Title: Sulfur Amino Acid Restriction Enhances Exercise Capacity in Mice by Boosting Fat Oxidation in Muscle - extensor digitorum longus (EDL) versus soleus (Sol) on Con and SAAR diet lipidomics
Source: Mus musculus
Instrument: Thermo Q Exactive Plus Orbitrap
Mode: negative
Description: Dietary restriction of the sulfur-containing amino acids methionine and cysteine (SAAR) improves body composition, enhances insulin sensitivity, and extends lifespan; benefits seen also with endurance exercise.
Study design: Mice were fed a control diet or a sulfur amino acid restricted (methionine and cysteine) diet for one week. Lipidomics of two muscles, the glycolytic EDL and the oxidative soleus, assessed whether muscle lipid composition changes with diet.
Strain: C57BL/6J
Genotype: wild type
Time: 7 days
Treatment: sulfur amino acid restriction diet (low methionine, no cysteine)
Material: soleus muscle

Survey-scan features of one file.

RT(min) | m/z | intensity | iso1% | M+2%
14.02 | 828.573 | 2.6e5 | - | -
14.02 | 611.488 | 1.9e5 | - | -
14.02 | 756.555 | 1.8e5 | - | -
14.05 | 745.408 | 4.4e5 | 58 | -
14.05 | 991.492 | 3.7e5 | - | -
14.05 | 710.434 | 3.3e5 | - | -
14.05 | 825.634 | 2.9e5 | - | -
14.05 | 938.384 | 1.9e5 | - | -
14.05 | 698.604 | 1.6e5 | - | -
14.07 | 825.503 | 6.6e5 | 38 | -
14.07 | 615.441 | 6.4e5 | 51 | -
14.07 | 871.624 | 5.4e5 | 65 | -
14.07 | 601.428 | 4.8e5 | 44 | -
14.07 | 862.428 | 3.8e5 | 76 | -
14.07 | 819.574 | 3.6e5 | - | -
14.07 | 815.560 | 2.3e5 | - | -
14.07 | 765.658 | 2.0e5 | - | -
14.09 | 748.328 | 9.8e5 | 29 | -
14.09 | 699.749 | 6.7e5 | - | -
14.09 | 762.858 | 5.2e5 | - | -
14.09 | 501.415 | 4.0e5 | 33 | -
14.09 | 556.302 | 3.8e5 | - | -
14.09 | 593.588 | 3.8e5 | 41 | -
14.09 | 540.270 | 2.8e5 | - | -
14.09 | 439.378 | 2.4e5 | - | -
14.09 | 936.472 | 1.7e5 | - | -
14.09 | 774.561 | 1.6e5 | - | -
14.12 | 476.275 | 1.1e6 | 33 | -
14.12 | 496.281 | 1.0e6 | 29 | -
14.12 | 952.582 | 6.8e5 | 58 | 45
14.12 | 687.311 | 6.0e5 | 24 | -
14.12 | 888.621 | 5.6e5 | 50 | -
14.12 | 456.270 | 4.2e5 | - | -
14.12 | 746.640 | 3.2e5 | - | -
14.12 | 536.294 | 3.2e5 | - | -
14.12 | 405.036 | 2.6e5 | - | -
14.12 | 940.604 | 2.3e5 | - | -
14.12 | 949.600 | 1.8e5 | - | -
14.12 | 836.542 | 1.8e5 | - | -
14.14 | 700.905 | 8.3e5 | - | -
14.14 | 456.087 | 6.3e5 | 29 | -
14.14 | 776.582 | 2.4e5 | - | -
14.14 | 763.831 | 1.7e5 | - | -
14.14 | 547.400 | 1.6e5 | - | -
14.14 | 588.476 | 1.5e5 | - | -
14.14 | 730.616 | 1.5e5 | - | -
14.16 | 561.525 | 6.4e5 | 37 | -
14.16 | 803.609 | 2.5e5 | - | -
14.16 | 612.522 | 2.1e5 | - | -
14.16 | 846.599 | 2.0e5 | - | -
14.18 | 869.597 | 1.2e6 | 24 | -
14.18 | 874.579 | 8.7e5 | 48 | -
14.18 | 778.560 | 6.3e5 | 49 | -
14.18 | 768.530 | 5.5e5 | 41 | -
14.18 | 718.539 | 5.2e5 | 44 | -
14.18 | 567.512 | 3.6e5 | - | -
14.18 | 862.537 | 3.6e5 | 46 | -
14.18 | 655.420 | 3.1e5 | - | -
14.18 | 856.546 | 2.0e5 | - | -
14.18 | 445.368 | 1.8e5 | - | -
14.21 | 725.670 | 4.2e5 | - | -
14.21 | 553.283 | 3.3e5 | 43 | -
14.21 | 582.510 | 3.2e5 | - | -
14.21 | 802.604 | 2.9e5 | - | -
14.21 | 493.263 | 2.1e5 | - | -
14.21 | 776.623 | 1.7e5 | - | -
14.23 | 577.447 | 5.9e5 | 43 | -
14.23 | 395.353 | 4.2e5 | - | -
14.23 | 695.632 | 4.0e5 | - | -
14.23 | 851.523 | 3.3e5 | 55 | -
14.23 | 735.650 | 2.6e5 | - | -
14.23 | 625.427 | 1.8e5 | - | -
14.25 | 790.232 | 6.2e5 | - | -
14.25 | 930.580 | 3.1e5 | 78 | -
14.25 | 407.389 | 2.6e5 | - | -
14.25 | 888.446 | 2.1e5 | 71 | -
14.25 | 849.363 | 1.6e5 | - | -
14.28 | 804.293 | 1.1e6 | 32 | -
14.28 | 661.614 | 8.9e5 | 50 | -
14.28 | 915.598 | 7.2e5 | - | -
14.28 | 775.616 | 2.9e5 | - | -
14.28 | 969.610 | 2.2e5 | - | -
14.28 | 834.566 | 1.7e5 | 48 | -
14.28 | 707.656 | 1.5e5 | - | -
14.30 | 533.421 | 1.2e6 | 36 | -
14.30 | 593.442 | 1.1e6 | 34 | 10
14.30 | 741.662 | 6.6e5 | 28 | -
14.30 | 824.537 | 3.3e5 | 45 | -
14.30 | 291.160 | 2.7e5 | - | -
14.30 | 339.125 | 2.7e5 | - | -
14.30 | 559.437 | 2.6e5 | 48 | -
14.30 | 970.613 | 2.2e5 | - | -
14.32 | 854.592 | 1.3e6 | 61 | 36
14.32 | 672.497 | 7.3e5 | 45 | 17
14.32 | 815.626 | 3.4e5 | - | -
14.32 | 589.557 | 3.2e5 | 48 | -
14.32 | 637.470 | 2.5e5 | - | -
14.32 | 736.655 | 1.4e5 | - | -
14.35 | 758.513 | 6.1e5 | 59 | -
14.35 | 563.541 | 3.9e5 | 41 | -
